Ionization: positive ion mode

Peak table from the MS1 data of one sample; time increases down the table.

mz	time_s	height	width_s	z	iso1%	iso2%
568.558	1036	1.3e2	8	-	-	-
561.497	1036	9.9e1	4	-	-	-
466.415	1036	9.9e1	13	-	-	-
504.432	1036	9.1e1	15	-	-	-
569.458	1036	8.6e1	3	-	-	-
554.440	1036	7.8e1	6	-	-	-
724.644	1036	5.7e1	3	-	-	-
718.691	1036	5.3e1	4	-	-	-
500.395	1036	4.4e1	4	-	-	-
650.632	1037	1.3e2	12	-	-	-
680.647	1037	9.5e1	4	-	-	-
449.374	1037	9.1e1	14	-	-	-
638.642	1037	7.9e1	6	-	-	-
471.357	1037	7.3e1	12	-	-	-
665.648	1037	5.8e1	9	-	-	-
745.562	1037	5.8e1	6	-	-	-
368.305	1037	4.9e1	3	-	-	-
730.695	1037	4.8e1	6	-	-	-
322.291	1037	4.6e1	4	-	-	-
834.226	1037	3.9e1	3	-	-	-
531.448	1037	1.2e2	4	-	-	-
621.591	1037	1.1e2	7	-	-	-
623.580	1037	1.1e2	5	-	-	-
495.450	1037	8.9e1	15	-	-	-
685.580	1037	7.2e1	3	-	-	-
711.599	1037	7.2e1	3	-	-	-
609.505	1037	7.1e1	3	-	-	-
498.487	1037	5.6e1	5	-	-	-
898.756	1037	4.9e1	4	-	-	-
229.141	1037	4.9e1	4	-	-	-
468.387	1038	1.2e2	5	-	-	-
558.476	1038	1.2e2	5	-	-	-
490.420	1038	9.0e1	11	-	-	-
726.620	1038	8.0e1	5	-	-	-
423.347	1038	7.7e1	12	-	-	-
706.688	1038	7.1e1	9	-	-	-
611.610	1038	6.3e1	4	-	-	-
654.579	1038	1.1e2	3	-	-	-
429.308	1038	9.8e1	21	-	-	-
568.455	1038	8.5e1	3	-	-	-
526.525	1038	8.0e1	22	-	-	-
399.303	1038	8.0e1	15	-	-	-
474.376	1038	7.3e1	7	-	-	-
569.571	1038	6.7e1	8	-	-	-
421.348	1038	6.3e1	3	-	-	-
505.421	1039	1.1e2	3	-	-	-
544.466	1039	9.9e1	12	-	-	-
501.402	1039	8.5e1	17	-	-	-
582.474	1039	8.2e1	7	-	-	-
743.609	1039	6.6e1	4	-	-	-
660.478	1039	5.8e1	6	-	-	-
527.525	1039	4.6e1	5	-	-	-
392.292	1039	4.5e1	4	-	-	-
426.389	1039	4.5e1	8	-	-	-
358.264	1039	4.4e1	6	-	-	-
507.445	1039	1.2e2	18	-	-	-
561.487	1039	1.0e2	9	-	-	-
567.547	1039	9.8e1	16	-	-	-
663.632	1039	7.2e1	11	-	-	-
527.421	1040	1.2e2	13	-	-	-
603.530	1040	1.2e2	4	-	-	-
701.578	1040	1.2e2	13	-	-	-
535.484	1040	1.2e2	9	-	-	-
591.543	1040	1.1e2	6	-	-	-
517.432	1040	9.1e1	5	-	-	-
712.609	1040	8.7e1	6	-	-	-
411.348	1040	7.6e1	12	-	-	-
422.359	1040	6.5e1	14	-	-	-
555.560	1040	5.9e1	8	-	-	-
577.394	1040	5.7e1	9	-	-	-
664.455	1040	5.6e1	3	-	-	-
723.599	1040	5.5e1	4	-	-	-
992.718	1040	4.6e1	3	-	-	-
689.178	1040	4.2e1	4	-	-	-
473.358	1040	1.2e2	18	-	-	-
452.392	1040	1.1e2	5	-	-	-
537.500	1040	1.1e2	5	-	-	-
595.582	1040	9.4e1	7	-	-	-
515.411	1040	8.9e1	10	-	-	-
511.481	1040	8.2e1	8	-	-	-
688.655	1040	8.0e1	9	-	-	-
948.695	1040	7.9e1	7	1	79	-
417.312	1040	6.4e1	6	-	-	-
953.652	1040	6.4e1	4	-	-	-
721.552	1040	6.2e1	4	-	-	-
680.693	1040	5.4e1	5	-	-	-
785.597	1040	5.0e1	4	-	-	-
775.527	1041	1.1e2	7	1	59	-
479.415	1041	1.1e2	4	-	-	-
565.526	1041	1.1e2	3	-	-	-
518.449	1041	1.1e2	17	-	-	-
443.329	1041	1.0e2	26	-	-	-
627.526	1041	1.0e2	12	-	-	-
273.163	1041	9.9e1	4	-	-	-
688.514	1041	9.5e1	5	-	-	-
649.615	1041	7.9e1	3	-	-	-
705.518	1041	7.7e1	7	-	-	-
663.441	1041	7.4e1	3	-	-	-
338.335	1041	6.5e1	13	-	-	-
381.314	1041	6.0e1	10	-	-	-
407.330	1041	8.9e1	25	-	-	-
541.437	1041	8.9e1	10	-	-	-
439.386	1041	8.6e1	5	-	-	-
744.561	1041	8.5e1	6	-	-	-
764.524	1041	8.4e1	5	-	-	-
645.585	1041	8.3e1	5	-	-	-
612.158	1041	8.2e1	4	-	-	-
540.437	1041	7.7e1	8	-	-	-
711.586	1041	7.0e1	4	-	-	-
462.383	1041	6.4e1	3	-	-	-
583.587	1041	5.6e1	3	-	-	-
215.126	1041	5.5e1	17	-	-	-
457.338	1041	4.7e1	5	-	-	-
904.671	1042	1.2e2	3	1	56	-
535.476	1042	1.1e2	3	-	-	-
480.435	1042	1.1e2	15	-	-	-
635.594	1042	1.0e2	9	-	-	-
909.633	1042	8.9e1	3	-	-	-
395.332	1042	7.8e1	29	-	-	-
352.301	1042	4.8e1	3	-	-	-
998.269	1042	4.7e1	5	-	-	-
570.588	1042	4.6e1	5	-	-	-
794.672	1042	4.5e1	8	-	-	-
182.192	1042	4.2e1	12	-	-	-
554.542	1042	1.3e2	3	-	-	-
335.273	1042	1.2e2	3	-	-	-
466.411	1042	1.1e2	18	-	-	-
467.409	1042	9.7e1	4	-	-	-
481.434	1042	8.7e1	11	-	-	-
408.348	1042	8.1e1	7	-	-	-
704.526	1042	6.4e1	8	-	-	-
597.607	1042	5.2e1	4	-	-	-
874.672	1042	5.0e1	6	-	-	-
865.602	1043	1.2e2	6	-	-	-
513.412	1043	1.1e2	11	-	-	-
525.495	1043	1.1e2	17	-	-	-
539.505	1043	8.7e1	3	-	-	-
380.323	1043	8.4e1	11	-	-	-
555.442	1043	7.6e1	5	-	-	-
489.328	1043	7.2e1	5	-	-	-
405.313	1043	7.0e1	6	-	-	-
610.170	1043	6.3e1	3	-	-	-
195.124	1043	4.2e1	9	-	-	-
1000.255	1043	3.9e1	3	-	-	-
355.285	1043	3.8e1	4	-	-	-
506.446	1043	1.3e2	13	-	-	-
644.583	1043	1.2e2	10	-	-	-
674.635	1043	1.0e2	3	-	-	-
703.534	1043	1.0e2	6	-	-	-
379.300	1043	8.8e1	27	-	-	-
501.398	1043	8.3e1	4	-	-	-
435.356	1043	6.5e1	9	-	-	-
322.293	1043	6.1e1	16	-	-	-
625.636	1043	4.3e1	11	-	-	-
540.530	1044	1.3e2	11	-	-	-
664.629	1044	1.3e2	4	-	-	-
547.475	1044	1.2e2	22	-	-	-
603.537	1044	1.1e2	6	-	-	-
712.598	1044	1.0e2	3	-	-	-
437.369	1044	9.0e1	6	-	-	-
660.500	1044	6.5e1	13	-	-	-
790.575	1044	6.0e1	6	-	-	-
488.397	1044	6.0e1	3	-	-	-
800.598	1044	5.0e1	6	-	-	-
689.653	1044	4.0e1	2	-	-	-
527.535	1044	3.8e1	3	-	-	-
610.610	1044	1.2e2	17	-	-	-
821.570	1044	1.2e2	6	-	-	-
640.551	1044	1.1e2	3	-	-	-
558.480	1044	1.1e2	10	-	-	-
493.434	1044	1.1e2	8	-	-	-
616.456	1044	9.9e1	3	-	-	-
511.477	1044	9.8e1	4	-	-	-
833.218	1044	7.7e1	14	-	-	-
786.609	1044	7.5e1	7	-	-	-
425.366	1044	7.4e1	12	-	-	-
486.388	1044	7.2e1	4	-	-	-
436.377	1044	7.1e1	22	-	-	-
830.634	1044	5.9e1	4	-	-	-
433.344	1044	5.8e1	10	-	-	-
837.569	1044	5.5e1	7	-	-	-
708.496	1044	5.1e1	3	-	-	-
664.462	1044	4.0e1	4	-	-	-
676.642	1045	1.1e2	16	-	-	-
619.567	1045	1.0e2	6	-	-	-
541.425	1045	7.7e1	5	-	-	-
744.572	1045	7.4e1	9	-	-	-
533.357	1045	7.0e1	13	-	-	-
405.312	1045	6.9e1	22	-	-	-
680.587	1045	5.9e1	3	-	-	-
444.338	1045	4.7e1	6	-	-	-
424.358	1045	1.2e2	14	-	-	-
670.575	1045	1.1e2	5	-	-	-
638.638	1045	9.4e1	3	-	-	-
554.440	1045	5.7e1	5	-	-	-
725.612	1045	5.3e1	6	-	-	-
472.379	1045	4.5e1	4	-	-	-
612.519	1046	1.3e2	10	-	-	-
473.365	1046	9.9e1	13	-	-	-
682.603	1046	9.8e1	5	-	-	-
